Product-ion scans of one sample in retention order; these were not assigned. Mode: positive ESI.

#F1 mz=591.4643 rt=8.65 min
strong (>30%): 591.4625
medium (5-30%): 582.9538 587.9153 588.9063 173.1520 589.4069 251.1636 583.4456 589.0798
weak (<5%): 115.1113 249.0695 219.9052 546.3716 571.3987 584.4372 586.4576 387.7665 189.1478

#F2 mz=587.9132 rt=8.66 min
strong (>30%): 587.9109 582.9526
medium (5-30%): 173.1538 579.3945 117.0906 231.1985 115.1133 583.4482 579.9069 584.9178 415.9604 474.8480 580.3397 338.7198 418.2139 581.1398 328.2599 580.3938

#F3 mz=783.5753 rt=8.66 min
strong (>30%): 781.0958 780.5952 783.5707 781.5954
medium (5-30%): 173.1538 115.1104 233.1747 117.0908 772.5751 773.0770 231.1919
weak (<5%): 780.9059 174.1575 679.4496 429.2638 781.5125 145.1218 781.0239

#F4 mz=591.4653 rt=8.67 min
strong (>30%): 591.4639
medium (5-30%): 582.9556 365.1404 588.9070 583.4474 588.4153 173.1546 583.9551 115.1103 587.9113 579.9014 337.1113 580.9122
weak (<5%): 589.4043 589.9189 120.9973 387.0114 579.3919

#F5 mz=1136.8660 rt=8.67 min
strong (>30%): 1136.8619
medium (5-30%): 117.0891 173.1568 115.1108
weak (<5%): 175.1411 1034.0411 356.9507 446.9661 1068.7167 300.8126 792.6249 312.8479 347.2919 368.2094 457.0387 485.2898 582.8811 231.1901

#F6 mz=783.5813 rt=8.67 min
strong (>30%): 781.0940 780.5933 783.5748 781.5975
medium (5-30%): 173.1524 115.1122 117.0914 429.2854 231.1971 175.1310
weak (<5%): 774.5518 772.0762 773.5845 174.1565 371.2413 233.1765 289.2351 116.1160

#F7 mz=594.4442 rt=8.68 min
strong (>30%): 591.9649 591.4611
medium (5-30%): 594.4401 592.4655 590.8895 583.4435 568.9246 173.1548 591.3960 582.9496 251.1668
weak (<5%): 354.2962 513.8607 227.1400 576.5002 101.0950 302.1589 337.1118

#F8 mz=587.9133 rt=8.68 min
strong (>30%): 587.9121 584.4132
medium (5-30%): 347.2660 579.8965 579.3931 582.9489 173.1524 312.7659 540.3979 581.3933 584.7979 584.9026 580.4548 309.2047 560.4247 569.4255 201.1588 420.8488

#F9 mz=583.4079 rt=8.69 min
strong (>30%): 580.4270 580.9282 579.9241 583.4063
medium (5-30%): 581.4285 571.9127 173.1541 571.4126 243.1763 572.4149 115.1106 214.1550
weak (<5%): 301.2172 117.0919 301.7184 572.9155 272.1982 330.2394

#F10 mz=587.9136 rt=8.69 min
strong (>30%): 587.9120 582.9452
medium (5-30%): 173.1577 579.9026 579.3976 584.4155 425.2734 338.2188 367.2508 270.7191 582.0701 585.1118 272.1341 347.7515 278.2422 307.2397 425.6630 487.3329

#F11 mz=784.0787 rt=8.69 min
strong (>30%): 781.0957 781.5980 780.5950 784.0775
medium (5-30%): 782.0941 173.1542 233.1723 115.1113 231.1944 175.1301 117.0919
weak (<5%): 174.1544 369.2516 772.5868 337.1227 387.2736 780.2972 772.0795

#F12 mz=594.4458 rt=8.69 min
strong (>30%): 591.9656 591.4630 594.4398 592.4656
medium (5-30%): 590.9000 591.3952 583.9521 591.8904 571.9027 592.4007 251.1826 417.8573 115.1157 330.1286 571.4334 589.6495 175.1396 233.1723

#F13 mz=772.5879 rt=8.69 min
strong (>30%): 772.5822 173.1531 327.7515 118.0960 291.2140
medium (5-30%): 115.1125 771.0168 233.1721 330.2370 174.1570 442.3543 388.7891 270.2178 337.0972 463.3681 289.2382 448.9606 212.1819

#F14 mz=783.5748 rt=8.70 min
strong (>30%): 780.5938 781.0967 783.5754 781.5980
medium (5-30%): 173.1537 117.0908 772.5860 233.1785 231.1950 115.1110 269.7194 773.0733
weak (<5%): 175.1313 289.2347 405.3188 371.2331 774.5776 347.2808

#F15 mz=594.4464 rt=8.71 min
strong (>30%): 591.4617 591.9695 594.4425 592.4613 583.4420
medium (5-30%): 582.9558 270.2385 590.8977 441.8778 591.7709 175.1306 311.2184 583.9531 591.9006 592.9177 116.1185 142.1078 571.9171

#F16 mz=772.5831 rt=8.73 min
strong (>30%): 772.5828 173.1527 117.0900 231.1956 115.1102
medium (5-30%): 356.7870 386.3016 365.1328 244.1648 402.8069 480.3877 241.2045 269.7180 338.1094 561.4154 769.6655 249.2035 272.2065

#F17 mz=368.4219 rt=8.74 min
strong (>30%): 368.4230 366.1387
medium (5-30%): 284.8071 253.2570 324.3311
weak (<5%): 141.1141 282.8778 366.4070

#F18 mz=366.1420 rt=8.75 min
strong (>30%): 366.1405 243.1000 310.8712
medium (5-30%): 142.9766 333.2426

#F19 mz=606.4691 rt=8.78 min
strong (>30%): 606.4651 597.9560
medium (5-30%): 598.4566 117.0903 173.1490 269.7199 115.1112 598.9605 600.4330 261.1079 231.1941 233.1906 241.2067 600.9739 359.7621 392.2781 299.2395 415.8348

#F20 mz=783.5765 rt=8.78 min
strong (>30%): 783.5712 781.0960 780.5926 781.5968
medium (5-30%): 173.1534 115.1106 117.0909 772.0761 772.5853 231.1955
weak (<5%): 233.1746 175.1329 174.1570 371.2392 773.5916 365.1420 269.7187 774.5714

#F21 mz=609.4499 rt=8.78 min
strong (>30%): 606.4700 606.9709 609.4471 607.4747 598.4568
medium (5-30%): 600.4371 231.1929 569.9265 598.9581 117.0876 600.9221 606.5505 316.7210 191.0612 214.1616 554.4739 599.4700 99.0841

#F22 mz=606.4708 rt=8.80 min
strong (>30%): 606.4670
medium (5-30%): 597.9545 598.4561 598.9534 173.1529 269.7178 117.0920 231.1963
weak (<5%): 600.9281 600.4338 298.7363 115.1112 174.1552 365.1378 385.8023 159.1358 251.1870 599.4559

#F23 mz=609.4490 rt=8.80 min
strong (>30%): 609.4459 606.9691 606.4681 607.4689
medium (5-30%): 598.4553 597.9557 598.9570 600.4346 600.9344 174.1572 173.1529 117.0900 115.1104 175.1347 231.1982 601.4413 269.7207 241.1965

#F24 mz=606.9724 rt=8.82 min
strong (>30%): 606.9708 597.9551
medium (5-30%): 598.4558 115.1120 173.1522 600.4318 600.9356 598.9568 231.1938 233.1757 269.7215
weak (<5%): 117.0915 599.4611 289.2361 174.1552 331.2398 298.7388 243.1743

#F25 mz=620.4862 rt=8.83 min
strong (>30%): 620.4841
medium (5-30%): 173.1523 617.9344 618.3963 618.9160 617.4512 347.2733 612.4666 617.3960 251.1857 115.1106 289.2398 231.1979 473.3502 613.9124 615.5589 117.0932 618.5765

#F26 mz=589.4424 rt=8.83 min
strong (>30%): 173.1534 175.1320 233.1758 231.1958 291.2154
medium (5-30%): 115.1120 581.4294 365.1386 174.1564 117.0900 292.2139 586.4405 235.1821 349.2545 548.9260 586.0919 234.1769 289.2406

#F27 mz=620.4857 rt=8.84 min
strong (>30%): 620.4839
medium (5-30%): 617.4360 617.9383 612.9704 616.9337 618.4371 231.1959 612.4711 617.7938 609.4098 597.9637 322.9111 117.0893 611.9668 331.2313 598.4480
weak (<5%): 94.0689 280.1740

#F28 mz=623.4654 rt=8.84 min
strong (>30%): 620.9842 620.4794 623.4637 621.4814
medium (5-30%): 611.9665 598.4647 598.9650 612.4564 129.9871 173.1501 289.2295 115.1105 600.4257 619.7837 399.8273 269.7173 621.7255 612.9900

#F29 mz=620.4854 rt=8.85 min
strong (>30%): 620.4835
medium (5-30%): 617.4313 617.9342 618.4216 612.4628 611.9719 173.1544 616.9280 115.1120 117.0893 612.9703 481.8794 579.5352
weak (<5%): 309.7048 456.8685 582.7609 597.9634 618.4993

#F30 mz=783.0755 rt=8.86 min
strong (>30%): 780.5950 781.0963 783.0711
medium (5-30%): 173.1527 115.1114 117.0900 175.1306 233.1727 231.1936
weak (<5%): 429.2856 174.1563 772.5826 291.2126 269.7211 289.2330 313.1997 611.4321 772.0845

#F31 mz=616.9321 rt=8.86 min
strong (>30%): 616.9306
medium (5-30%): 115.1121 608.4216 613.4221 173.1546 609.4171 608.9230 611.9660 615.3763 613.9387 309.2082 289.2303 233.1723 609.7666 129.0526 328.7536 365.1370 341.7747

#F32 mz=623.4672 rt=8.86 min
strong (>30%): 620.4827 620.9854 623.4645 621.4836
medium (5-30%): 173.1522 231.1931 611.9625 621.4000 620.9081 612.4670 619.9153 620.1945 620.4178 115.1122 270.2169 321.2447 327.7558 619.1183

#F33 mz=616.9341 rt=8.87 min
strong (>30%): 616.9309
medium (5-30%): 608.9188 608.4164 611.9719 613.4250 173.1532 117.0911 609.4289 612.4764 365.1342 233.1738 115.1111 612.9302 614.4730 289.2383 613.9379 298.7436 321.7759

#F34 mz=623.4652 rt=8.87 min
strong (>30%): 620.9843 620.4833 623.4645 621.4863
medium (5-30%): 619.9108 173.1558 611.9702 612.4709 597.9502 617.8053 115.1154 612.9734 621.3882 117.0916 620.4033 616.7679 619.4612 598.4574

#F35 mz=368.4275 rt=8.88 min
strong (>30%): 368.4234 366.1384
medium (5-30%): 324.3235 123.9411
weak (<5%): 156.8981 350.2957 277.9968 283.9704

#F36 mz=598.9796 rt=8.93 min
strong (>30%): 173.1535 231.1935 115.1123
medium (5-30%): 298.7416 117.0903 214.1523 233.1736 269.7214 327.7586 301.2182 243.1761 241.2034 289.2384 272.1964 116.1158 175.1344 299.2467 270.2170

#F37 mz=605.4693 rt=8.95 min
strong (>30%): 597.9554 598.4565 173.1536
medium (5-30%): 600.4356 117.0904 269.7194 598.9576 115.1106 298.7403 600.9307 327.7592 174.1558 270.2225 599.4497 272.2005 233.1754 231.1948 241.1986

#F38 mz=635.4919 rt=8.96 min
strong (>30%): 635.4838
medium (5-30%): 626.9733 173.1521 627.4775 633.9598 269.7268 325.9188 369.2665 175.1343 465.8445 576.0126 630.9548 159.1398 298.7262 250.2064 570.8375 596.4319 632.7540

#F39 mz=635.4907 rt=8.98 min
strong (>30%): 635.4866
medium (5-30%): 626.9736 627.4733 173.1524 629.4504
weak (<5%): 231.1937 627.9796 117.0906 630.4606 463.3847 586.3657 293.2364 497.8463 386.3041 414.8097 97.1030 241.2034 328.9192

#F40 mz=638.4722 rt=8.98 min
strong (>30%): 635.9905 635.4883 638.4686 636.4875
medium (5-30%): 627.9759 173.1513 626.9758 627.4719 231.1899 369.2572 115.1124 117.0897 629.4454 289.2375 327.7512 629.9438 629.8467 299.2522

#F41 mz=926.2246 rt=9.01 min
strong (>30%): 922.0132 923.0103
medium (5-30%): 924.0140 922.1702 231.2007 117.0992 175.1464 289.2365 564.7930 395.2449 405.3044 923.5825 283.2491 763.8402 391.8647 407.3001 759.7465 852.5631

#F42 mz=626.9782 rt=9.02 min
strong (>30%): 626.9765 173.1537
medium (5-30%): 269.7209 327.7588 298.7382 115.1113 289.2399 231.1972 159.1373 175.1302 405.3163 290.2365 117.0905 299.7377 174.1538 233.1777 299.2420 619.7833

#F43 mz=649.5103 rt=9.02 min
strong (>30%): 649.5047
medium (5-30%): 337.1065 646.4537 627.4871 646.9471 645.9601 637.4378 342.7605 251.2550 599.3836 101.0970 638.9865 312.7529 587.2814 115.1098 157.1174 646.5676 498.8556

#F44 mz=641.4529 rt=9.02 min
strong (>30%): 638.4684 637.9669 638.9702
medium (5-30%): 641.4485 639.4694 629.4538 629.9510 173.1553
weak (<5%): 429.2753 115.1108 272.1944 243.1770 630.4523 231.1901 244.1792 330.2381 214.1517 117.0898

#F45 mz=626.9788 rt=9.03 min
strong (>30%): 626.9756 173.1524
medium (5-30%): 231.1953 115.1109 298.7408 269.7189 233.1741 270.2250 175.1311 117.0925 356.7802 272.1902 328.7629 327.7631 405.3172 174.1564 291.2137 359.2588

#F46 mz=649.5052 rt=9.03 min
strong (>30%): 649.5087
medium (5-30%): 337.1001 646.4588 646.9485 338.1065 645.9583 626.9717 627.4846 233.1792 481.8927 173.1487 641.9928 647.4518 365.1333 646.3250 261.9556 261.1067 641.4689

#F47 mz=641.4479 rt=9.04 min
strong (>30%): 638.4700 637.9683 638.9702
medium (5-30%): 641.4512 639.4732 173.1537 629.9577 115.1112 629.4526 231.1948
weak (<5%): 301.2190 630.4590 174.1567 243.1758 272.1945 369.2642 214.1550 429.2805

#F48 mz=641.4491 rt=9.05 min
strong (>30%): 638.4697 637.9690 638.9714 641.4497
medium (5-30%): 639.4726 629.9549 629.4571
weak (<5%): 173.1543 243.1756 272.1971 214.1556 311.2193 115.1119 630.4557 369.2597 371.2388 289.2344 117.0897

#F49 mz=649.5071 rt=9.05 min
strong (>30%): 649.5043
medium (5-30%): 646.4528 337.1058 645.9549 173.1531 646.9565 647.4564 640.9929 233.1757 338.1066 365.1371 637.9476 115.1104
weak (<5%): 312.7534 159.1026 175.1335 213.0925 244.1835

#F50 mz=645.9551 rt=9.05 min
strong (>30%): 645.9548
medium (5-30%): 642.4543 173.1551 640.9844 637.4290 637.9391 642.9619 641.9371 626.9805 641.5048 280.1894 396.2658 644.1188 291.7138 481.8910 641.4531 227.2062 247.0502

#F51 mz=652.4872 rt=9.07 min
strong (>30%): 649.5048 650.0060 652.4832 650.5083
medium (5-30%): 337.1060 117.0909 115.1101 641.4914 649.9315 173.1540 648.9293 338.1076 629.9453 640.9965 641.9882
weak (<5%): 648.4323 627.4881 649.4324

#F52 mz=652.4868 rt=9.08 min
strong (>30%): 650.0063 649.5044 650.5063 652.4841
medium (5-30%): 173.1523 648.9339 337.1046 649.9359 626.9774 627.4768 231.1964 650.4254 649.7591
weak (<5%): 174.1549 649.4261 115.1103 641.9893 640.9959

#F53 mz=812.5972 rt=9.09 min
strong (>30%): 810.1169 809.6127 810.6103 812.5960
medium (5-30%): 173.1542 117.0878 115.1107 640.4388 175.1349 237.0128 270.2198 806.5204 174.1530 298.7414 387.2804 543.3911 646.8443 291.2146

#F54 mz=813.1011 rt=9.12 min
strong (>30%): 810.1206 809.6187 813.0915 810.6180 811.1224
medium (5-30%): 173.1514 115.1127 117.0896 640.4427 175.1279 631.3452 509.1168 231.1985 809.7437 683.4430 760.6454 410.2505 506.3437

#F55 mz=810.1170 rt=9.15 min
strong (>30%): 810.1177
medium (5-30%): 173.1548 115.1112 117.0900 231.1934 233.1747 174.1568 175.1318 371.2391 365.1330
weak (<5%): 801.1022 598.4487 801.6032 173.1155 737.4843 338.1087 337.1041 806.9039

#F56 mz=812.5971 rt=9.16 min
strong (>30%): 809.6143 812.5922 810.1154 810.6166
medium (5-30%): 115.1118 231.1942 173.1523 117.0907
weak (<5%): 289.2332 369.2523 809.9206 174.1570 801.6039 233.1734 809.7622 311.2195 145.1193 801.1069

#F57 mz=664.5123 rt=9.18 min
strong (>30%): 664.5088
medium (5-30%): 655.9877 173.1518 117.0894 656.5045 115.1136 543.3967 658.4805 497.8524 657.2326 308.2476 385.8075 269.7218 662.9998 185.1361 662.4598
weak (<5%): 174.1558 623.8142

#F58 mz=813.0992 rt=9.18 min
strong (>30%): 810.1150 809.6128 810.6176 813.0972
medium (5-30%): 115.1107 173.1544 811.1217 387.2751 231.1969 289.2439 117.0900 233.1712 733.5078 810.9999 175.1332 801.1028 803.5812 515.0013

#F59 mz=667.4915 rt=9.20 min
strong (>30%): 664.5101 665.0090 667.4865 665.5131
medium (5-30%): 173.1537 655.9983 115.1103 656.4982 175.1337 117.0903 233.1736 298.7386 269.7144
weak (<5%): 108.0856 658.4700 251.1876 658.9885 659.4882

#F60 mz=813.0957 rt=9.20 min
strong (>30%): 810.1152 810.6176 809.6168 813.0964 811.1149
medium (5-30%): 117.0909 173.1535 115.1117 231.1956 175.1331 337.1132 269.7214 365.1378 810.9504 804.5770 808.8779 389.2477
weak (<5%): 801.6093

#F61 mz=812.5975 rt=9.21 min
strong (>30%): 812.5948 810.1171 809.6133 810.6193
medium (5-30%): 173.1537 115.1120 117.0906
weak (<5%): 175.1338 115.0749 231.1926 233.1724 289.2372 809.5130 269.7189 801.5983 801.1035 371.2349 808.5613

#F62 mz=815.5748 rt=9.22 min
strong (>30%): 812.5952 813.0949 812.0919 815.5756 813.5941
medium (5-30%): 173.1542 811.6178 811.0959 485.3512 115.1102 231.1945 812.3365 561.3948 311.2158 174.1540 117.0897 369.2704 813.9841

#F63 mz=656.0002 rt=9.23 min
strong (>30%): 655.9961 173.1530 231.1945 298.7405
medium (5-30%): 356.7809 269.7216 289.2409 270.2199 327.7586 115.1118 214.1539 117.0919 241.1963 243.1722 514.3741 233.1723 250.2033 407.3011

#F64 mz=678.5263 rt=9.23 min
strong (>30%): 678.5245 365.1342 337.1036
medium (5-30%): 675.4742 674.9789 675.9836 366.1387 676.4668 676.6591 338.1082 173.1537 670.0144 670.4931 525.3532 437.8868 656.0095 103.1341 107.9542

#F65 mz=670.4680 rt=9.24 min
strong (>30%): 667.4903 666.9893 667.9903
medium (5-30%): 670.4693 668.4904 173.1539 658.9754
weak (<5%): 659.4766 117.0917 115.1132 231.1940 658.4781 387.2723 272.6952 667.4146

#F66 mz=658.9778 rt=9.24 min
strong (>30%): 656.4973 655.9940 173.1527 233.1724 657.0012 298.7391 658.9755 231.1930
medium (5-30%): 272.1958 117.0899 330.2393 301.2164 232.1994 115.1114 394.7980 251.1811 369.2596 269.7229

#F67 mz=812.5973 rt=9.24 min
strong (>30%): 809.6145 810.1142 812.5955 810.6172
medium (5-30%): 173.1534 115.1117 117.0925 231.1942 233.1743
weak (<5%): 371.2386 289.2361 174.1609 175.1311 429.2950 801.0794 793.5759 802.1099 369.2571

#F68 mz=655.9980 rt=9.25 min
strong (>30%): 655.9982 173.1529 231.1951 298.7390
medium (5-30%): 269.7181 115.1121 233.1743 117.0916 272.1980 327.7624 356.7848 243.1786 328.7578 175.1320 405.3232 289.2352 241.1978 330.2382

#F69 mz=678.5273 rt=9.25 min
strong (>30%): 678.5248 365.1349
medium (5-30%): 675.4775 675.9746 337.1050 674.9778 173.1516 115.1118 670.4971 251.1571 117.0920 338.1041 671.0172
weak (<5%): 107.9665 366.1495 570.9135 199.1699 309.7046

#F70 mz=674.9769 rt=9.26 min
strong (>30%): 674.9724 337.1027 365.1309
medium (5-30%): 670.5128 672.4714 117.0904 173.1610 670.9750 670.0187 671.4689 671.9688 115.1099 255.2307 627.9570 663.1989 326.2886 284.8270 121.1022

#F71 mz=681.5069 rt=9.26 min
strong (>30%): 679.0261 678.5260 679.5242 365.1345
medium (5-30%): 681.5027 337.1028 677.9562 678.4565 173.1540 366.1392 117.0902 663.4536 338.1024 678.9573 269.7220 289.2395 679.8176 670.0239

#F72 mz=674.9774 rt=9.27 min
strong (>30%): 674.9741
medium (5-30%): 671.4734 670.9701 365.1351 337.1078 173.1511 117.0917 231.1953 670.0139 666.9582 115.1127 666.4779 670.5079 667.4653 366.1391 338.7267 365.2733 671.9787

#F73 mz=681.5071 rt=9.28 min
strong (>30%): 678.5227 679.0258 679.5286 681.5013
medium (5-30%): 365.1335 677.9500 337.0977 678.4473 173.1547 679.4575 677.4628 231.1938 337.1296 117.0905 366.1529 670.0083 670.5140
weak (<5%): 679.9528

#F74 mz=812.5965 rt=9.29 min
strong (>30%): 812.5928 810.1148 809.6132 810.6173
medium (5-30%): 173.1522 231.1947
weak (<5%): 115.1110 117.0897 174.1570 233.1722 175.1310 801.6070 801.0975 487.3177 145.1191 291.2153 272.1926 463.3674

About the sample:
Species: Homo sapiens
Acquired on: maXis
Preparation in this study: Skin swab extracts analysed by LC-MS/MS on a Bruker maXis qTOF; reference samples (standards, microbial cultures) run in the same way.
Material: skin swab
Study: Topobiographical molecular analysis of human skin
